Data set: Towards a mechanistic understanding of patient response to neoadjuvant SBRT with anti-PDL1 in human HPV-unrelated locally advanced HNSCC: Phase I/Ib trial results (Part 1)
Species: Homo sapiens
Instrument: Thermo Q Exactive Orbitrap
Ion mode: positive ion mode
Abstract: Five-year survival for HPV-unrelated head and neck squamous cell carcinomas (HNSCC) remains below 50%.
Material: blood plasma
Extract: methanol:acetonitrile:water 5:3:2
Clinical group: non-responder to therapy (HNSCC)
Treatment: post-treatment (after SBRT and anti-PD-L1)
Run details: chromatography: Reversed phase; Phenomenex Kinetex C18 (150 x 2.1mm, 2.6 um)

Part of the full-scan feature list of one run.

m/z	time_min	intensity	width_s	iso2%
160.060	0.72	4.5e4	4	-
124.059	0.72	3.7e4	51	-
445.120	0.73	1.6e5	69	-
323.980	0.73	1.4e5	5	-
263.123	0.73	6.2e4	4	-
206.122	0.73	5.3e4	5	-
325.977	0.73	4.8e4	4	-
373.160	0.73	3.7e4	3	-
180.069	0.73	3.2e4	2	-
256.263	0.73	2.1e4	4	-
120.012	0.73	3.3e4	3	-
150.038	0.73	3.2e4	7	-
194.081	0.73	2.4e4	5	-
140.070	0.74	7.9e4	10	-
519.138	0.74	7.3e4	54	-
169.061	0.74	6.7e4	4	-
337.996	0.74	4.2e4	9	-
156.102	0.74	3.8e4	61	-
181.053	0.74	3.7e4	5	-
174.112	0.74	3.5e4	44	-
185.153	0.74	2.9e4	7	-
357.066	0.74	2.9e4	6	-
141.102	0.74	2.7e4	12	-
142.123	0.74	2.6e4	4	-
206.067	0.74	2.1e4	5	-
539.146	0.74	2.0e4	3	-
165.031	0.75	1.8e5	67	-
315.079	0.75	7.9e4	3	-
314.095	0.75	2.5e4	2	-
301.141	0.75	2.5e4	3	-
224.067	0.75	4.2e4	61	-
657.226	0.75	2.8e4	6	-
180.102	0.75	2.3e4	6	-
419.177	0.76	2.0e4	3	-
182.104	0.77	7.6e4	7	-
443.986	0.77	4.6e4	4	-
140.082	0.77	2.6e4	4	-
150.055	0.77	2.1e4	3	-
263.149	0.77	1.9e4	4	-
87.081	0.77	6.9e4	11	-
139.075	0.77	6.0e4	65	-
215.066	0.77	5.7e4	4	-
203.081	0.77	3.1e4	3	-
203.975	0.77	3.0e4	6	-
190.107	0.77	2.0e4	4	-
113.096	0.77	1.7e4	2	-
193.122	0.78	2.9e4	7	-
213.148	0.78	2.2e4	4	-
150.091	0.78	2.0e4	3	-
166.050	0.79	2.2e4	2	-
106.087	0.79	2.1e4	2	-
211.133	0.79	1.9e4	3	-
117.103	0.79	8.0e4	10	-
129.074	0.79	2.4e4	6	-
241.179	0.79	2.1e4	4	-
81.034	0.79	1.7e4	2	-
145.097	0.80	2.1e4	3	-
107.086	0.80	1.8e4	3	-
381.986	0.82	3.5e5	8	28
166.053	0.82	2.8e5	8	-
133.968	0.82	5.0e4	4	-
115.958	0.82	4.6e4	4	-
168.961	0.82	4.6e4	4	-
167.081	0.82	3.3e4	19	-
174.995	0.82	3.2e4	6	-
89.072	0.82	3.2e4	20	-
137.079	0.82	3.2e4	10	-
179.107	0.82	2.7e4	6	-
185.092	0.82	2.6e4	4	-
125.043	0.82	2.5e4	3	-
349.054	0.82	2.4e4	3	-
141.006	0.82	2.4e4	3	-
204.063	0.82	2.3e4	2	-
189.959	0.83	6.0e4	12	-
69.071	0.83	4.0e4	21	-
241.154	0.83	3.4e4	13	-
166.943	0.83	3.3e4	3	-
220.953	0.83	2.9e4	4	-
192.069	0.83	2.9e4	3	-
403.968	0.83	2.9e4	5	-
176.030	0.83	2.8e4	3	-
99.092	0.83	2.6e4	12	-
71.050	0.83	2.2e4	5	-
230.990	0.85	7.3e4	3	-
190.987	0.85	4.3e4	16	-
335.977	0.85	2.7e4	2	-
172.977	0.85	3.5e5	19	-
165.055	0.85	2.9e5	7	-
193.034	0.85	2.0e5	4	-
242.982	0.85	1.9e5	10	-
236.998	0.85	1.5e5	4	-
175.024	0.85	1.2e5	4	-
172.060	0.85	1.1e5	10	-
214.003	0.85	1.0e5	16	-
162.058	0.85	7.8e4	11	-
139.002	0.85	7.8e4	3	-
281.922	0.85	5.5e4	3	-
219.966	0.85	5.0e4	10	-
157.013	0.85	4.2e4	4	-
119.049	0.85	3.9e4	7	-
147.044	0.85	3.9e4	7	-
111.008	0.85	3.6e4	3	-
291.951	0.85	3.4e4	5	-
174.956	0.85	3.0e4	7	-
149.940	0.85	3.0e4	3	-
482.154	0.85	2.6e4	9	-
129.018	0.86	1.7e5	4	-
147.029	0.86	1.5e5	4	-
180.950	0.86	3.0e4	4	-
174.953	0.86	2.4e4	4	-
97.534	0.86	3.5e4	7	-
109.029	0.86	2.3e4	12	-
230.033	0.87	6.2e4	10	-
97.040	0.87	4.2e4	59	-
207.017	0.87	3.2e4	8	-
107.071	0.87	2.7e4	9	-
159.065	0.87	2.5e4	5	-
133.099	0.87	2.4e4	3	-
168.013	0.88	8.1e4	14	-
87.056	0.88	4.0e4	54	-
200.128	0.88	2.9e4	12	-
82.066	0.89	3.4e4	26	-
151.950	0.89	3.2e4	12	-
88.113	0.90	2.9e4	8	-
103.087	0.90	2.9e4	35	-
199.046	0.92	9.1e4	10	-
192.976	0.92	5.1e4	10	-
214.029	0.92	3.7e4	7	-
188.030	0.92	3.7e4	5	-
194.975	0.92	3.4e4	15	-
196.008	0.92	3.3e4	17	-
129.139	0.92	2.9e4	18	-
213.148	0.92	2.7e4	4	-
335.119	0.92	2.7e4	4	-
435.170	0.92	2.4e4	4	-
121.029	0.92	4.6e4	8	-
612.162	0.92	2.5e4	14	-
269.247	0.92	2.4e4	6	-
197.117	0.92	2.4e4	16	-
169.960	0.92	2.3e4	5	-
103.039	0.93	9.0e4	53	-
147.003	0.93	5.3e4	7	-
85.077	0.94	2.1e5	46	-
244.998	0.94	9.7e4	10	-
149.953	0.94	4.8e4	16	-
167.963	0.94	4.4e4	16	-
149.019	0.94	4.1e4	8	-
197.985	0.94	4.1e4	6	-
122.071	0.94	4.1e4	62	-
85.040	0.94	3.6e4	61	-
174.128	0.94	3.2e4	38	-
190.979	0.94	8.1e4	18	-
214.987	0.94	4.7e4	7	-
197.154	0.94	3.3e4	53	-
231.044	0.94	3.3e4	6	-
536.165	0.94	3.2e4	33	-
211.169	0.94	2.8e4	16	-
187.133	0.94	2.8e4	14	-
263.149	0.94	2.8e4	14	-
165.091	0.94	2.8e4	19	-
520.139	0.94	2.8e4	8	-
137.071	0.94	2.8e4	51	-
186.991	0.94	2.8e4	4	-
667.176	0.94	2.7e4	41	-
191.013	0.94	2.6e4	6	-
96.961	0.94	2.2e4	4	-
221.982	0.95	4.6e4	9	-
216.045	0.95	2.8e4	8	-
253.216	0.95	2.6e4	25	-
105.055	0.95	2.6e4	7	-
125.043	0.95	2.4e4	11	-
247.997	0.95	2.2e4	3	-
188.128	0.95	2.0e4	6	-
87.045	0.96	2.5e5	19	-
262.038	0.96	1.5e5	6	-
189.007	0.96	6.7e4	10	-
193.029	0.96	4.2e4	9	-
186.034	0.96	4.1e4	8	-
203.971	0.96	3.8e4	8	-
146.961	0.96	2.8e4	39	-
262.013	0.96	2.3e4	3	-
233.060	0.96	2.1e4	2	-
185.092	0.96	2.0e4	3	-
218.048	0.97	3.3e4	4	-
331.284	0.97	2.1e4	3	-
181.026	1.01	1.1e5	13	-
226.084	1.02	7.4e4	12	-
109.029	1.02	2.5e4	4	-
97.065	1.02	2.4e4	6	-
237.221	1.02	2.4e4	17	-
133.097	1.02	2.3e4	7	-
137.987	1.02	1.7e5	36	-
176.013	1.02	1.4e5	47	-
218.139	1.02	9.8e4	7	-
168.077	1.02	4.5e4	63	-
100.510	1.02	3.6e4	42	-
208.039	1.02	3.5e4	34	-
111.081	1.02	3.3e4	51	-
82.015	1.02	2.8e4	32	-
96.961	1.02	2.8e4	37	-
